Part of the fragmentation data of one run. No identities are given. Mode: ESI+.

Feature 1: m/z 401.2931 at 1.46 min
**dominant (>70%)** 74.097
**minor (10-30%)** 359.071
**trace (<10%)** 341.062 183.162 131.103 279.750

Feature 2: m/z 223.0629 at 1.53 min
**dominant (>70%)** 223.064 91.058
**major (30-70%)** 195.092 180.081 73.048 207.034

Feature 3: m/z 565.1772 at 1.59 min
**dominant (>70%)** 359.071
**major (30-70%)** 341.062
**minor (10-30%)** 537.181 369.055 519.166 303.327 323.071
**trace (<10%)** 204.996 272.005 383.109

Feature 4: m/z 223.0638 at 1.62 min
**dominant (>70%)** 218.102
**major (30-70%)** 223.063
**minor (10-30%)** 91.058 207.032 195.091
**trace (<10%)** 180.083 105.955 73.047 69.886

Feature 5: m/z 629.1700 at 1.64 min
**dominant (>70%)** 359.071
**major (30-70%)** 219.797
**minor (10-30%)** 369.056 341.061 601.174
**trace (<10%)** 583.163 204.997 323.052 272.003 358.070

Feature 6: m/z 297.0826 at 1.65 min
**dominant (>70%)** 271.074 283.030
**major (30-70%)** 253.062 287.069 245.022
**minor (10-30%)** 227.012 266.999 91.058 269.058 73.047

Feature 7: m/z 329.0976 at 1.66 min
**dominant (>70%)** 319.113 329.098
**minor (10-30%)** 301.101 224.830 240.058 98.984
**trace (<10%)** 224.854 90.104 221.134

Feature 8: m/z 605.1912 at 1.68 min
**dominant (>70%)** 317.081 335.090
**major (30-70%)** 345.075
**minor (10-30%)** 221.918 221.891 363.088
**trace (<10%)** 213.028 315.021 270.128 72.022

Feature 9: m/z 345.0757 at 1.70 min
**dominant (>70%)** 317.080 335.091
**minor (10-30%)** 299.069
**trace (<10%)** 224.826 345.073 84.960 340.094 304.871 71.091 89.907

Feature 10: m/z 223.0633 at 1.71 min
**dominant (>70%)** 223.062
**major (30-70%)** 209.011 91.058
**minor (10-30%)** 180.079 149.024

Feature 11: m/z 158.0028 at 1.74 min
**dominant (>70%)** 125.003
**major (30-70%)** 97.008
**minor (10-30%)** 106.992
**trace (<10%)** 78.997 113.060 72.081 148.019

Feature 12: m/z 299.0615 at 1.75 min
**dominant (>70%)** 299.061
**minor (10-30%)** 283.030
**trace (<10%)** 224.835 266.998 281.050 119.000 285.029 146.812 207.784 79.895

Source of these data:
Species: Escherichia coli
Instrument: Q Exactive HF
Preparation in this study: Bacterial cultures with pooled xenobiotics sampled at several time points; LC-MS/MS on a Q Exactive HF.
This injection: method: Q Exactive HF; time: time point 0
Data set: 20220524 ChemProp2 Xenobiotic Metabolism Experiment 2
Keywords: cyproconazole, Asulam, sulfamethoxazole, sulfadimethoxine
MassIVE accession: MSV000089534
